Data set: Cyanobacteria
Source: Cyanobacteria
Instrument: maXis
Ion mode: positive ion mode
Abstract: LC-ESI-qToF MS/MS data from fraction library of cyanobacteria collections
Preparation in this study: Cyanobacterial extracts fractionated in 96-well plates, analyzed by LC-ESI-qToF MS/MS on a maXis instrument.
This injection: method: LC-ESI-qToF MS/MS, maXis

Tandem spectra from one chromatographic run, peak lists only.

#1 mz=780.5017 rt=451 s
140.0536[76]
184.0027[116]
319.0842[77]
374.2941[104]
618.1700[74]
645.2709[76]
656.4158[81]
712.2856[74]
765.0450[89]
780.5019[1000]

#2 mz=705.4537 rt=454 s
135.0063[10]
226.9505[29]
303.2085[8]
362.9272[12]
425.2392[10]
430.9156[15]
431.9258[14]
456.2787[17]
457.2890[13]
705.4570[1000]

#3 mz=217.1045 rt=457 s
95.0582[69]
140.1088[78]
158.0815[99]
162.9962[89]
177.0114[69]
177.8890[70]
183.0733[72]
191.1200[73]
209.9559[98]
217.1049[1000]

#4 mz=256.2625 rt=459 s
102.0929[39]
111.1168[36]
116.1082[37]
119.1191[41]
163.0520[46]
192.0013[42]
218.1317[36]
227.7775[39]
254.1263[37]
256.2627[1000]

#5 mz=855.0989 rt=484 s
90.9737[223]
783.1495[529]
784.1494[321]
785.1438[1000]
786.1411[461]
787.1439[459]
819.1302[371]
821.1266[353]
823.1129[291]
855.1045[609]

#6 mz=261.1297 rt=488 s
106.0630[73]
112.9941[67]
129.9894[73]
172.0370[71]
187.0642[87]
221.1494[78]
228.1564[87]
258.2806[65]
259.2792[202]
261.1300[1000]

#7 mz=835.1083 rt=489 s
163.0427[213]
286.1115[880]
287.1113[153]
359.0952[181]
360.0973[131]
361.1099[216]
363.1095[129]
461.0341[166]
833.1166[541]
835.1144[1000]

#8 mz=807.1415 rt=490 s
108.0556[169]
136.0235[146]
140.0562[220]
155.0647[235]
264.1265[1000]
265.1321[167]
374.0910[174]
733.1897[146]
805.1374[220]
807.1395[232]

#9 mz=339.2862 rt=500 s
136.9605[61]
166.9097[51]
188.0427[60]
204.9653[71]
263.1428[55]
291.2089[59]
312.6679[78]
324.3222[63]
337.0957[74]
339.2870[1000]

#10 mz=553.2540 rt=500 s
177.1175[84]
197.9738[73]
235.1659[84]
246.1255[87]
288.9277[71]
294.9432[84]
419.1805[115]
444.1974[81]
551.3584[185]
553.2540[1000]

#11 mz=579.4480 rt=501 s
105.0696[217]
122.1094[88]
150.0905[351]
151.0939[105]
162.1312[68]
200.1415[70]
269.1635[85]
372.3636[78]
396.3634[64]
579.4526[1000]

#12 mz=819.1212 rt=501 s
153.0451[256]
189.0223[296]
254.9912[399]
264.1285[1000]
265.1309[318]
266.1284[441]
815.1270[642]
816.1280[838]
817.1269[864]
819.1216[571]

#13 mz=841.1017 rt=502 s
163.0430[317]
286.1124[1000]
287.1146[385]
361.0956[254]
362.1012[230]
363.1050[222]
837.1107[538]
838.1089[402]
839.1101[502]
841.1000[215]

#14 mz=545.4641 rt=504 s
197.9764[80]
226.9543[88]
275.0123[80]
287.1304[75]
338.3761[113]
362.3836[72]
379.2844[72]
437.2445[94]
513.3367[75]
545.4651[1000]

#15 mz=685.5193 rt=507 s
375.2220[100]
380.2079[78]
412.0575[128]
502.8843[80]
591.3268[93]
619.3687[82]
650.4133[78]
682.5081[78]
683.4355[399]
685.5209[1000]

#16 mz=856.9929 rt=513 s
140.0535[128]
711.0916[132]
749.0624[252]
751.0608[220]
783.0431[171]
785.0496[177]
786.0495[133]
787.0363[144]
855.0047[231]
856.9946[1000]

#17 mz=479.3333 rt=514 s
140.0498[65]
144.9318[67]
144.9558[70]
341.1170[73]
363.9234[64]
441.3032[68]
443.2495[85]
464.2591[85]
477.2219[127]
479.3333[1000]

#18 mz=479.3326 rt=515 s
105.0365[25]
219.1353[33]
230.9576[32]
301.1758[33]
353.1382[24]
389.7708[31]
477.3109[29]
477.3524[47]
477.7726[29]
479.3329[1000]

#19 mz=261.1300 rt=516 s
159.1169[53]
180.9442[49]
183.0654[49]
211.9768[61]
219.0981[54]
256.2473[78]
259.1103[108]
259.1552[47]
259.2823[83]
261.1311[1000]

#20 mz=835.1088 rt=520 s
271.0853[144]
286.1103[886]
360.0992[186]
361.1133[247]
362.1028[138]
363.1009[149]
397.0788[146]
623.2242[159]
833.1145[546]
835.1114[1000]

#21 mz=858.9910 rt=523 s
747.0598[151]
749.0701[225]
751.0710[175]
785.0480[197]
787.0453[174]
855.0009[188]
856.0083[167]
856.9919[539]
857.0870[141]
858.9947[1000]

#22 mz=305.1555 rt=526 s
111.1210[87]
195.0302[80]
196.0851[91]
229.1975[102]
247.0941[91]
247.9678[78]
303.1070[146]
303.1548[82]
303.2019[125]
305.1578[1000]

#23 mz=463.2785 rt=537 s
107.0635[800]
121.0690[728]
206.9931[928]
337.1732[800]
358.8422[891]
362.9293[1000]
393.2007[728]
417.8626[928]
429.3565[818]
461.2219[782]

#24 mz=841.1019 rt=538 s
226.9535[132]
395.0736[477]
396.0745[116]
397.0697[443]
431.0474[263]
433.0470[266]
469.1685[115]
803.1283[96]
839.1076[526]
841.1054[1000]

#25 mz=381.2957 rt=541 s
108.0605[87]
109.1006[78]
144.0742[95]
215.1204[78]
232.0689[68]
232.1265[75]
365.3409[75]
379.1564[88]
379.2841[88]
381.2978[1000]

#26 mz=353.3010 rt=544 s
135.0801[93]
248.1808[91]
263.8724[80]
269.1228[84]
311.1173[78]
311.8831[80]
314.3236[84]
318.1637[76]
351.1930[80]
353.3017[1000]

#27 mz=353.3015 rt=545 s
133.9858[80]
144.0751[96]
220.9440[76]
264.8689[58]
295.2848[58]
313.2986[171]
331.2996[58]
332.3057[62]
335.1511[78]
353.3024[1000]

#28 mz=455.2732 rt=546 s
252.8752[53]
253.0764[65]
420.2545[56]
434.2897[62]
452.3922[67]
453.2009[59]
453.2320[92]
453.2651[137]
453.3107[90]
455.2766[1000]

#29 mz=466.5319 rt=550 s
140.0735[79]
159.0916[68]
162.9404[72]
260.9293[72]
301.1725[73]
373.2159[72]
463.2753[121]
463.3764[95]
463.7636[167]
466.5345[1000]

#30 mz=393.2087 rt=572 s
173.0775[59]
195.1360[72]
226.9540[106]
308.1654[59]
327.9403[84]
341.2091[59]
349.8325[63]
391.1578[61]
391.2577[125]
393.2104[1000]
